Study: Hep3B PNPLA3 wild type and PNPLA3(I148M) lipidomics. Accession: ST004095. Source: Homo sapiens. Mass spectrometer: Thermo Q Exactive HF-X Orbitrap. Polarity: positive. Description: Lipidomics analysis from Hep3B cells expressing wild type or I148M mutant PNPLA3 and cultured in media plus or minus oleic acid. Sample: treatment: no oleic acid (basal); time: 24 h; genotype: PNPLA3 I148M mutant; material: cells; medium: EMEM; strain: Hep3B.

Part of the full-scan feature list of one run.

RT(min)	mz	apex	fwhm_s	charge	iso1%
13.76	856.6534	6.3e5	18	1	71
13.76	768.3373	6.0e5	7	-	-
13.77	712.5879	1.2e6	5	1	49
13.82	804.5767	1.0e6	18	-	-
13.82	771.6377	8.9e5	18	-	-
13.83	774.5350	1.6e6	16	1	54
13.83	821.6258	1.3e6	33	-	-
13.83	774.5490	7.2e5	5	-	-
13.83	468.3893	6.9e5	68	-	-
13.83	700.6072	6.5e5	44	-	-
13.85	886.6289	4.9e5	15	1	86
13.87	794.6057	5.0e6	18	1	60
13.87	550.5561	2.2e6	6	1	50
13.87	719.6498	6.8e5	57	-	-
13.87	538.5387	5.6e5	61	-	-
13.88	1106.7559	2.6e6	7	1	72
13.88	820.6217	2.3e6	29	-	-
13.88	842.5909	1.9e6	12	1	48
13.88	604.5065	9.6e5	7	1	46
13.88	658.5955	6.8e5	74	1	35
13.88	1123.7820	6.6e5	6	1	66
13.88	641.5491	5.4e5	8	1	64
13.89	778.5755	2.1e6	8	1	56
13.89	610.5857	2.0e6	7	1	38
13.89	1207.9970	1.4e6	7	1	104
13.89	805.5791	7.0e5	25	-	-
13.89	717.6131	5.6e5	69	-	-
13.89	530.5297	5.1e5	7	1	50
13.91	610.5408	6.6e6	7	1	40
13.91	824.6153	5.1e6	20	1	47
13.91	631.4698	3.7e6	7	1	44
13.91	337.2736	2.0e6	7	1	24
13.91	868.6063	1.8e6	9	1	54
13.91	1181.0397	1.8e6	6	1	83
13.91	313.2736	1.6e6	7	1	22
13.91	575.5033	1.3e6	5	1	47
13.91	1207.0557	7.7e5	5	1	57
13.92	1234.0188	1.3e6	6	1	76
13.92	339.2893	1.1e6	7	1	26
13.94	636.5561	5.8e6	7	1	48
13.94	657.4856	2.8e6	8	1	33
13.94	601.5192	8.8e5	7	1	47
13.94	619.5298	5.4e5	8	-	-
13.96	720.5896	5.0e6	27	1	52
13.96	1260.0327	5.1e5	6	1	85
13.96	338.3415	4.9e5	58	-	-
13.97	902.8177	5.6e5	39	-	-
13.99	672.5562	5.0e5	8	1	51
14.00	724.6052	1.6e6	39	1	31
14.00	708.6088	8.8e5	32	1	32
14.00	1012.9093	6.9e5	18	1	44
14.00	352.2456	6.7e5	31	-	-
14.02	274.2739	2.2e6	62	-	-
14.03	745.6557	4.2e6	28	1	49
14.03	760.6890	5.0e5	21	-	-
14.05	723.6018	3.5e6	37	-	-
14.05	729.6612	2.0e6	30	1	40
14.05	1027.9128	1.4e6	34	1	85
14.05	628.4992	1.0e6	386	-	-
14.05	725.6874	7.1e5	29	-	-
14.05	246.2427	5.5e5	31	-	-
14.06	271.1515	8.4e5	31	-	-
14.06	739.5725	5.9e5	19	-	-
14.08	707.6055	1.6e6	41	-	-
14.08	641.5975	1.2e6	8	1	51
14.08	1011.9056	1.0e6	18	-	-
14.08	384.3257	5.4e5	64	-	-
14.08	759.6732	5.3e5	20	-	-
14.08	769.5912	5.3e5	26	-	-
14.09	818.5664	3.0e6	6	1	49
14.09	655.5658	1.7e6	7	1	54
14.09	707.4963	1.3e6	16	1	56
14.09	728.5588	6.1e5	10	1	51
14.09	840.5464	5.0e5	6	1	45
14.11	691.5270	2.0e6	11	1	69
14.11	772.6211	2.0e6	22	1	51
14.11	658.6248	8.7e5	16	1	50
14.11	621.6292	5.1e5	16	1	38
14.11	369.3512	4.8e5	9	-	-
14.13	686.5737	2.1e6	11	1	51
14.13	290.2689	5.7e5	36	-	-
14.14	846.5999	2.5e6	7	1	46
14.14	712.5873	1.7e6	7	1	49
14.14	717.5419	1.4e6	7	-	-
14.14	1354.8651	1.1e6	7	1	51
14.14	1566.1487	6.4e5	7	1	92
14.14	631.4696	5.3e5	7	1	37
14.14	633.5809	5.2e5	8	1	52
14.16	792.5507	3.5e6	7	1	51
14.16	826.6310	3.0e6	35	-	-
14.16	768.5883	1.1e6	29	-	-
14.16	704.6305	8.1e5	51	-	-
14.16	868.1994	7.8e5	6	1	52
14.16	733.5164	6.9e5	6	1	37
14.16	910.6364	6.0e5	7	1	58
14.16	1540.1320	5.6e5	6	1	97
14.16	866.2015	5.5e5	10	1	86
14.17	629.5500	2.9e6	7	1	59
14.17	1370.8876	6.4e5	7	1	78
14.19	1353.8623	1.2e6	7	-	-
